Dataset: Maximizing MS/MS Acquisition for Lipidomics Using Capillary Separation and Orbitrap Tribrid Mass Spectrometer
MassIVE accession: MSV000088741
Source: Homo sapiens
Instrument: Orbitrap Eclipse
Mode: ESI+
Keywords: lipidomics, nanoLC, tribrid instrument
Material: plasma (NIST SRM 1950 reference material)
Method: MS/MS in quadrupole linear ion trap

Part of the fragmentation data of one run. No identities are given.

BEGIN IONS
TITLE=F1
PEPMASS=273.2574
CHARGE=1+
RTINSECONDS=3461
57.0360 30
67.0560 16
68.8960 15
69.9530 21
80.9660 34
85.0841 10
86.0930 19
94.9361 36
99.0131 30
101.0180 10
109.1091 24
111.0231 29
135.0580 37
137.0401 20
140.8670 11
142.9400 11
145.1150 31
146.9461 21
161.0420 21
163.1091 19
175.0210 58
185.0610 17
186.8840 34
188.9971 10
195.0351 11
201.1940 13
203.1331 20
211.1841 12
215.1881 43
217.1470 34
226.9931 12
230.7420 13
231.0770 28
240.2080 12
255.1000 100
257.8080 11
END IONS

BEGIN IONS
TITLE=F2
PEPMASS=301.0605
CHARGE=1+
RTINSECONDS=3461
54.8910 9
56.9440 7
85.0770 3
88.0851 3
98.9861 100
102.0391 15
108.9970 3
113.0860 3
123.0811 9
127.0710 4
132.9181 4
141.0940 8
163.0660 11
201.9991 9
212.9870 6
216.1340 3
243.0080 4
END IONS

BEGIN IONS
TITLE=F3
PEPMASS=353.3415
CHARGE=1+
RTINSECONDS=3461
57.0270 42
58.9951 20
82.9630 28
89.0541 15
94.9740 12
99.0090 100
100.0361 29
101.0780 19
102.0490 8
121.1240 10
124.8381 12
133.0940 10
134.9900 9
135.9430 7
139.0060 11
141.0451 12
145.0590 12
159.0050 11
166.9940 12
178.9150 9
181.0710 8
185.0600 12
200.9830 9
208.9170 13
251.1651 9
253.1870 12
254.1920 9
257.2841 16
271.0590 10
277.2390 8
280.9560 21
281.9480 7
282.8640 16
295.1740 10
322.7570 8
335.1211 24
END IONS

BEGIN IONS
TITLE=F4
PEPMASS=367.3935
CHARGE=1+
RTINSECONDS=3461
56.9480 31
59.0381 40
69.0310 4
69.8830 4
71.0880 19
82.9721 7
84.9690 21
95.0190 5
97.0510 14
101.9780 7
102.9440 4
136.8981 10
161.0570 4
169.0830 3
173.0221 5
202.0680 4
215.0850 3
217.1530 3
223.1970 3
225.0260 5
226.0280 62
243.0520 5
244.0270 100
251.0790 5
262.0811 14
295.1320 4
325.0080 3
349.3010 7
END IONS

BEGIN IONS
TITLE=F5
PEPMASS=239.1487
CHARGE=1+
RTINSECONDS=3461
69.0700 6
73.0200 39
74.0590 16
85.8990 10
91.0191 45
92.1020 18
92.9120 6
95.1150 7
99.0561 9
105.1120 23
105.9930 23
109.0720 9
111.1320 11
116.9910 11
117.9091 6
120.0150 20
124.9531 11
126.9690 6
141.0080 8
146.8600 11
152.0670 8
154.1070 9
156.1760 11
158.1551 14
158.8800 6
163.9180 6
179.9490 10
181.1670 8
184.2331 19
186.0500 6
193.8500 8
196.8061 9
204.0171 6
212.2081 12
216.9831 8
222.0181 100
END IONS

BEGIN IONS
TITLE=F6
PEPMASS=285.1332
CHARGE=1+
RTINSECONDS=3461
54.9400 10
56.9321 27
68.9940 7
71.0140 10
84.9710 6
88.0461 21
89.1170 14
95.0160 7
99.0560 47
111.9730 6
116.9340 15
131.9541 9
134.0051 5
141.0231 7
142.0580 34
143.0600 36
144.0660 46
157.9280 11
158.9791 8
159.9120 100
160.9830 14
162.0601 5
169.9510 12
171.9480 11
177.9171 6
187.8261 5
188.1721 5
213.9140 16
215.9890 50
222.9181 11
231.8141 6
233.8101 6
244.0561 21
268.9420 75
270.9891 9
285.1320 61
END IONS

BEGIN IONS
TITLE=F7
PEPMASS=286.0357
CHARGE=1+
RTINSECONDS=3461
57.0080 8
68.9921 30
73.0580 14
81.0300 7
85.0790 7
96.9990 10
99.0900 100
111.1381 43
112.0710 8
113.9520 8
119.0710 8
135.1210 8
144.9611 9
147.1571 8
157.0181 7
160.8931 16
161.9760 53
162.9380 21
168.8161 7
170.9850 7
172.0830 7
174.0510 10
189.9930 7
213.1661 12
216.0510 7
217.2391 7
217.9880 27
218.8830 7
220.0190 14
224.9521 13
243.1431 8
245.0941 6
246.0080 9
264.2171 7
269.1940 21
270.8671 14
END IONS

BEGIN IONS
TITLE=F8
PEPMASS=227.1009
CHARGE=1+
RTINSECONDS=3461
54.9671 100
72.9501 18
83.0841 47
84.9860 4
209.0740 5
END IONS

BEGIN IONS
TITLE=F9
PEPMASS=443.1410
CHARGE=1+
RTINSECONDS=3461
56.9520 6
71.0031 12
139.1241 15
185.1100 29
203.0491 100
222.0910 3
239.0480 3
240.0480 5
END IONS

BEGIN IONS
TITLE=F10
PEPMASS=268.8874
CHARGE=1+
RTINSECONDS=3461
81.0830 5
99.0441 100
END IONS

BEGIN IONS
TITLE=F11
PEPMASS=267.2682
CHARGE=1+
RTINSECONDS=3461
54.9381 19
56.9391 78
69.0021 37
71.0111 34
81.1160 27
84.9500 62
94.9991 21
97.0311 29
99.0070 97
105.0550 19
107.0111 16
109.0000 26
111.0790 41
123.1430 27
125.0330 26
130.9521 21
139.0870 13
145.0110 15
146.9560 22
149.0311 33
155.0370 14
158.8291 14
162.8990 17
164.9821 16
169.1230 22
175.1720 20
178.8730 29
194.1631 15
197.0821 26
209.1631 17
212.8391 13
213.2110 36
221.0910 14
225.8800 33
243.9700 68
249.0670 100
END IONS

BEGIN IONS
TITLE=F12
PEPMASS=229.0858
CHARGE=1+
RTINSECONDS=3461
54.9210 11
56.9971 3
68.9420 25
83.0250 5
88.0711 7
95.0510 5
100.0041 100
101.0381 3
105.0820 5
108.0190 14
109.0890 3
115.1131 12
123.0320 4
150.9560 8
END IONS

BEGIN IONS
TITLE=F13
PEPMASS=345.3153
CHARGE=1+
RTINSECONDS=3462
54.9360 6
68.9750 10
71.0660 6
83.9810 8
99.0161 12
102.0891 19
120.9121 6
133.1430 10
135.1490 7
149.0640 6
150.9310 7
152.9930 6
161.1520 17
162.9631 24
172.9350 5
177.1100 8
183.8260 7
195.9911 9
201.1121 9
204.0450 42
214.8310 8
215.1340 7
217.1630 6
221.9850 100
225.0680 6
229.0860 14
231.1011 9
244.9810 7
254.8440 9
283.2540 9
284.2150 8
299.1301 7
301.1490 10
324.0321 7
326.9420 6
328.1620 15
END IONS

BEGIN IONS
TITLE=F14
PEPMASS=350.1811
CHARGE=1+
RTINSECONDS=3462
56.9870 100
72.8821 26
83.0050 27
88.9740 24
94.9550 19
98.9191 91
109.0591 25
116.8401 44
123.0380 52
133.0631 37
143.1610 30
147.0850 92
148.0350 83
149.1200 42
166.0850 29
166.9250 36
185.9730 23
189.9651 24
202.2360 45
209.2310 40
210.9671 19
213.0540 31
217.1960 31
218.8970 44
222.1960 20
225.2351 22
228.1150 21
230.0520 43
243.1781 34
246.9890 38
262.0471 28
297.0611 49
321.9290 27
323.8680 23
328.1780 24
332.2040 21
END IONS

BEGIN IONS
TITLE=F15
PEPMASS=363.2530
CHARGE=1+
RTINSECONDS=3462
57.0040 40
57.9940 12
59.9450 4
73.9340 9
85.0371 12
88.1020 4
95.1320 6
109.0200 4
129.1440 6
142.8660 6
145.0770 7
149.0440 100
150.0140 60
150.9721 18
165.9400 4
177.8070 5
195.0040 4
207.9950 5
216.0120 5
222.0240 4
223.1880 9
225.2610 4
226.9020 13
227.7541 8
237.9021 4
242.0690 4
251.2450 5
252.0110 13
252.7491 4
258.8100 4
278.8010 6
281.9550 12
293.9950 5
297.0600 7
314.0540 4
346.8930 6
END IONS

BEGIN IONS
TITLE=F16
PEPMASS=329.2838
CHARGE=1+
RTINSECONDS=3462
56.9950 4
73.9050 3
98.9330 100
100.9890 4
121.0450 4
128.8920 8
175.0110 15
176.9420 6
187.0640 7
221.7810 5
222.1380 12
224.8301 4
226.0211 9
226.7380 4
239.1360 13
240.0230 28
251.1470 4
END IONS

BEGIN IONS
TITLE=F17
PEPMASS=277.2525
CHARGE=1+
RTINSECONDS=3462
54.9620 4
57.0261 18
69.0021 5
71.0290 5
83.0921 4
99.0000 3
100.0150 5
105.0360 6
106.9660 3
109.0431 4
115.0130 3
128.9001 4
130.9240 4
137.1510 3
145.1020 5
147.1711 6
149.1250 4
157.0090 30
159.0740 19
161.0941 12
164.9100 7
171.0591 11
173.1960 4
175.1311 6
177.1180 13
179.1540 10
183.0160 6
217.0390 9
221.1200 21
231.1271 4
235.1671 100
259.1210 9
END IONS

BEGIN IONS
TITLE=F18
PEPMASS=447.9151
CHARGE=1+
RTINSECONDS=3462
73.0420 16
74.9120 11
91.1220 23
98.8880 100
132.0430 9
149.0690 25
166.8761 15
168.1160 8
168.9520 11
170.8331 15
174.8400 8
208.9451 73
210.8500 35
222.9251 11
226.0991 9
234.9940 11
259.1180 9
288.0481 12
311.8441 8
318.9950 13
320.9880 69
326.9301 10
345.0050 12
358.8770 9
359.2400 15
359.9150 49
361.0270 28
361.7080 40
362.0760 42
368.2650 12
384.9340 11
388.1230 7
412.4170 8
420.1941 15
430.8360 17
432.2251 8
END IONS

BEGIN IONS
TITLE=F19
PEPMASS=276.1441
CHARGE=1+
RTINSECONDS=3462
55.0020 4
56.9290 19
67.9701 5
70.0000 5
80.9500 16
84.0870 7
86.0950 8
87.9781 7
94.9330 12
99.0260 100
112.0560 6
116.9781 8
124.1360 5
135.0610 14
142.0620 6
152.0670 5
154.9180 8
158.9970 7
162.0510 6
173.9290 5
189.2351 5
198.1700 4
201.8871 12
204.1900 19
206.0310 8
213.9590 6
215.2030 4
216.2160 11
217.9821 9
222.2050 7
232.1731 5
232.8490 4
247.8200 4
258.0730 11
259.0550 5
271.1310 9
END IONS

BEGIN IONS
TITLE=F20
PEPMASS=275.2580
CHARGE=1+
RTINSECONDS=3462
44.9330 31
56.9570 87
67.0500 36
68.9711 50
71.0020 34
80.9750 40
85.0271 61
89.0060 48
92.9930 38
98.9440 29
105.0310 32
107.1450 29
109.0830 35
119.0640 26
121.0151 100
130.0500 35
132.8841 22
159.1251 27
163.1310 69
165.0711 29
170.8670 19
173.1470 69
178.9050 20
185.0500 19
187.1180 29
189.2281 22
197.0881 26
200.8860 24
203.1060 44
207.2600 26
210.2121 32
215.0780 69
219.0360 21
233.1880 55
243.0510 21
250.8481 24
END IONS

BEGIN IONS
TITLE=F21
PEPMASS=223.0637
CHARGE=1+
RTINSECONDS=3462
55.0030 10
58.9141 10
69.0301 9
72.0921 7
72.9391 55
73.9381 23
74.9210 20
77.9710 12
84.0241 8
85.9560 7
92.0051 35
92.9850 26
97.0110 7
100.0980 51
109.0120 11
117.9680 9
118.8841 10
121.0340 24
122.1250 12
125.0241 7
132.0550 12
139.9020 22
149.0580 65
149.9871 100
156.8841 11
159.9180 9
163.8670 9
167.8700 23
173.8880 9
177.9620 24
179.9360 18
182.0650 9
200.8420 8
205.7691 7
209.8671 26
211.9851 6
END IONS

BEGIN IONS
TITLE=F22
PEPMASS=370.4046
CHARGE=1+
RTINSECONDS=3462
56.9890 8
72.9650 5
80.8980 4
85.0400 3
98.9560 5
149.0310 100
150.0270 59
167.0560 84
167.9120 40
226.0860 6
281.1601 6
281.9660 15
284.0270 4
298.8340 27
300.1310 98
328.0650 17
352.1430 4
END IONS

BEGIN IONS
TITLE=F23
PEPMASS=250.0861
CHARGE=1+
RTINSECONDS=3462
58.9670 47
81.0790 25
82.9810 22
86.9720 19
88.0700 25
91.8780 17
98.9691 39
100.9260 31
117.9060 10
118.8970 10
121.1290 14
130.0660 33
132.9561 15
134.0190 30
135.0951 12
135.9610 22
137.9351 16
140.1410 25
147.0141 21
161.0730 41
162.1900 47
165.9781 26
170.1530 14
173.0400 14
178.1711 26
178.9980 12
193.8530 40
195.0710 21
203.0381 12
203.9980 24
205.9121 100
214.1450 24
214.9810 16
221.9500 52
226.9580 13
232.0611 73
END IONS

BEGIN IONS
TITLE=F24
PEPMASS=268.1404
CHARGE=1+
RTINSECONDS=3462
57.0850 63
59.0610 45
71.0970 23
72.9490 35
84.9520 48
86.0741 68
88.9980 16
95.9171 27
99.9500 20
101.1031 15
104.9511 20
115.9780 18
116.9140 33
120.1390 16
131.0820 17
132.9350 26
141.0420 16
153.0411 21
175.1910 16
180.1490 36
188.8590 43
193.9531 31
195.9370 33
196.8991 27
206.7541 22
211.0810 19
213.8251 16
222.0830 17
223.2831 18
226.1290 30
229.8911 23
231.9540 27
239.9460 15
244.0431 23
249.8271 100
250.2000 79
END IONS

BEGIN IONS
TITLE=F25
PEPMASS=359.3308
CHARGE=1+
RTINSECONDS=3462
72.9850 7
91.0240 3
99.0471 100
100.0670 46
177.0521 5
225.0080 5
225.9940 8
270.0970 18
340.9660 4
END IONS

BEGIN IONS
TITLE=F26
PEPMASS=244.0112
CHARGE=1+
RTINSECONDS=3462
54.9641 80
55.9630 3
57.9711 10
73.0130 23
84.9471 23
102.9930 9
112.0011 34
112.9120 3
114.0331 5
115.8860 5
117.0940 4
129.9380 21
132.0160 15
133.9390 6
141.0151 4
142.0740 4
155.9220 4
158.0210 14
159.9131 100
160.9190 4
162.0060 11
169.9530 7
177.9260 4
188.0200 8
213.8160 4
214.1390 5
216.0770 40
225.9671 8
231.9371 6
233.9001 11
END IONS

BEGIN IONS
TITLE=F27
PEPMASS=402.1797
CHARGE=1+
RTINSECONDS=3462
73.0491 22
74.0071 5
91.0830 8
99.0561 100
100.0410 31
129.0281 14
148.9860 15
149.8620 12
156.8790 4
166.9600 12
168.1130 9
170.9780 20
185.0681 9
221.0431 33
222.1051 34
225.0930 71
225.9510 71
227.1211 11
227.9280 15
229.8700 3
238.2410 5
238.9850 38
240.0520 62
242.1291 4
259.0050 4
295.0381 16
296.0760 71
298.6790 4
299.1830 10
300.0770 22
300.8990 3
313.0901 4
313.9720 27
358.9340 3
END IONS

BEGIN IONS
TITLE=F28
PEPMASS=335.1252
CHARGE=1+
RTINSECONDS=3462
68.9290 7
70.9600 8
85.0580 22
95.0171 11
100.9430 4
103.0610 4
106.9310 6
109.1110 5
115.9790 11
121.0611 44
127.1030 7
132.8881 5
134.8750 7
145.1440 5
149.0721 100
151.0080 7
155.0721 4
157.9090 7
163.0890 4
164.9811 6
186.9730 6
203.1241 7
214.9501 4
224.9480 5
227.0890 4
232.0060 4
233.1631 7
241.0210 32
246.8450 10
257.0361 4
274.9550 6
275.7440 5
282.7081 8
289.2831 6
291.2251 4
317.1221 15
END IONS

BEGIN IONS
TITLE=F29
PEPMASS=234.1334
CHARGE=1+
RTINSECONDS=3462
54.9430 15
56.9550 8
71.0221 7
80.8851 4
82.9290 13
84.9940 9
88.9870 9
92.9101 5
97.0391 4
99.0481 7
101.0851 8
111.0350 47
125.0830 4
126.9751 5
129.0800 11
155.0060 67
173.0500 100
174.9101 3
188.0610 3
195.7821 7
198.9250 8
213.8360 3
217.0840 99
END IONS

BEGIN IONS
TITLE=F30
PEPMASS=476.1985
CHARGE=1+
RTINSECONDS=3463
149.0700 49
149.9691 33
150.9060 34
156.8741 16
167.0450 28
167.9470 18
170.1200 14
220.9801 29
222.0980 15
223.1441 39
224.0730 33
226.1471 53
227.0381 66
228.1010 22
238.9521 27
240.0420 39
240.9870 25
241.7660 15
281.3420 17
294.9370 14
295.8770 28
297.1510 28
298.1360 66
298.8770 19
299.9460 49
300.8720 29
301.2390 23
301.9821 42
316.1980 20
355.9110 33
366.7130 16
369.9630 38
370.2880 16
370.9350 68
371.9940 100
461.2691 26
END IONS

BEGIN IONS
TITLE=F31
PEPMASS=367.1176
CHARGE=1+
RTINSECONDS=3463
56.9700 8
58.9390 10
83.0680 4
84.9490 16
197.0341 3
226.0000 51
244.0650 100
262.1970 5
END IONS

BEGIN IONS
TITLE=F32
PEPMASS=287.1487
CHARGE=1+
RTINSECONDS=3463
54.8970 9
56.9690 15
62.9230 16
69.0580 56
71.0631 18
72.9590 13
81.0220 12
85.0431 10
97.0370 12
98.9931 100
104.9691 10
111.0980 51
123.0860 11
125.0400 14
132.9860 10
143.1321 9
144.9921 11
159.8600 8
161.0240 16
161.9720 82
162.9860 19
175.1950 10
177.1190 15
184.9881 11
190.0051 10
202.9860 10
212.9040 9
217.9260 40
218.2420 29
224.9980 10
226.9840 11
236.0030 9
245.0021 21
268.9060 9
269.3290 11
271.1121 14
END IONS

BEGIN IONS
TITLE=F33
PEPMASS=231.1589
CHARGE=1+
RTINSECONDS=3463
54.9230 41
56.9630 38
69.0740 60
81.0300 39
86.0560 37
92.9651 36
95.0190 25
97.0080 47
105.1440 39
107.0560 41
109.0071 25
119.0490 87
121.0750 100
130.9700 40
133.0520 24
133.8910 26
134.9591 36
142.0541 28
144.1250 29
145.1621 38
146.9720 40
148.8970 66
156.1001 28
157.0271 95
158.0590 23
158.8710 22
160.9700 51
171.0620 54
175.0660 48
185.1230 43
186.9060 22
188.2060 24
188.9620 22
203.0831 84
212.9500 51
216.1670 31
END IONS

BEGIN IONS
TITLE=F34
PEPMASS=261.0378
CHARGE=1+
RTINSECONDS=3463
56.9140 32
58.9061 9
69.0260 41
81.0260 8
84.9621 21
86.0870 8
91.0680 12
94.9500 30
99.1001 14
101.0231 18
109.0860 11
113.0600 20
123.0811 20
133.0110 13
138.9611 8
144.0911 12
144.9550 44
147.1541 19
156.8461 12
160.9990 45
161.9461 32
162.9921 100
165.0870 19
177.0861 9
179.1930 11
180.7920 9
189.0341 23
200.9000 8
203.0401 16
207.2100 9
216.9290 64
218.0181 26
218.8940 60
219.1970 28
235.1870 9
245.0170 63
END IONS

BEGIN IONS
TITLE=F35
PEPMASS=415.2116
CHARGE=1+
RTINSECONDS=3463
72.9750 45
91.0201 30
119.1200 56
147.1051 4
178.9450 5
201.0690 3
209.0690 5
270.2551 6
297.1521 3
314.3061 3
326.8200 4
344.9990 100
355.1220 3
399.0520 3
END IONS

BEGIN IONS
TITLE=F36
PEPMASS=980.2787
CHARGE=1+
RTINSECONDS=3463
107.9160 31
149.0630 27
166.9281 18
210.9860 18
221.1250 23
225.1860 19
239.0130 36
244.1160 18
280.9560 17
284.9520 51
298.0030 22
298.9100 100
323.2251 16
354.8760 19
358.9120 85
415.2370 16
428.9410 30
475.0110 22
493.0261 19
523.6010 23
532.7670 18
542.0720 26
573.7030 38
587.8650 15
618.8231 92
626.9011 24
630.8510 22
674.4791 34
696.8050 22
700.0940 20
745.3730 16
751.3541 22
754.5990 15
807.7860 23
836.5960 36
945.5500 17
END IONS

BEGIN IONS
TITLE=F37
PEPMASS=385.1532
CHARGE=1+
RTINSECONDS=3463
56.9590 12
71.0300 19
72.9861 14
90.9860 22
100.9781 22
111.0530 71
128.9700 100
146.9900 37
148.9951 9
149.8600 8
151.1500 5
161.9240 5
162.9551 8
167.0271 19
168.0000 6
169.0411 10
169.8161 4
214.1161 4
221.0231 4
223.2540 4
225.0541 13
225.8521 15
226.9670 21
227.9290 12
239.1971 4
240.2290 7
241.0741 14
245.2280 4
246.0831 6
247.1971 11
259.2020 4
269.1201 9
285.0100 15
317.0600 6
335.1760 5
355.0490 12
END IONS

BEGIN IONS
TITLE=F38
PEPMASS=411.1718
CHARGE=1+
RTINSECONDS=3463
72.0610 7
115.0760 7
121.0961 9
132.8340 6
177.0020 8
180.8080 6
196.9311 9
203.1820 13
228.9900 8
230.9520 83
239.1300 5
242.2410 9
244.8870 25
249.7900 7
261.9340 6
270.2670 7
272.0311 16
272.9400 69
275.0840 6
289.2820 5
297.1450 8
312.9751 7
326.7281 22
327.1480 100
329.6960 10
333.0710 15
349.9671 7
350.8750 5
351.2040 7
366.2530 17
367.1300 10
368.7150 7
369.2451 61
381.0181 11
393.2971 9
393.9120 8
END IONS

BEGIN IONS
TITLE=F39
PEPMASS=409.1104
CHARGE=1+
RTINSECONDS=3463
101.0530 6
120.0110 4
129.0740 6
136.1121 17
162.8670 5
169.0530 8
179.0510 4
190.8780 7
209.9990 4
211.0901 8
229.0031 100
230.0101 47
232.9761 5
245.3110 5
247.2420 3
250.9990 5
262.9820 10
269.8881 6
271.0781 30
271.9100 22
272.2270 36
278.9500 6
279.9510 7
296.7500 4
305.0891 5
307.1280 5
311.7850 4
312.3120 13
321.0580 4
329.2640 5
332.2321 5
356.2820 5
388.1860 8
389.3310 7
391.9530 4
392.4451 8
END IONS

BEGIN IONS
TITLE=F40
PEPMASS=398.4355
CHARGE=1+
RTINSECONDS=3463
56.9640 100
58.9460 35
70.9930 25
73.1080 19
83.0041 34
84.9870 27
97.0890 12
116.0210 15
141.8150 9
143.0230 38
193.1420 36
196.2040 14
209.0271 11
210.2580 15
211.2370 14
239.0610 15
246.9410 21
249.1720 12
284.2120 18
300.3310 10
301.1720 9
303.1220 9
314.3530 13
317.3711 25
318.1890 9
326.9761 16
328.7001 19
332.0750 13
335.8730 12
353.3280 15
357.7641 15
369.9360 14
370.8590 13
374.7770 12
380.2921 46
381.2360 10
END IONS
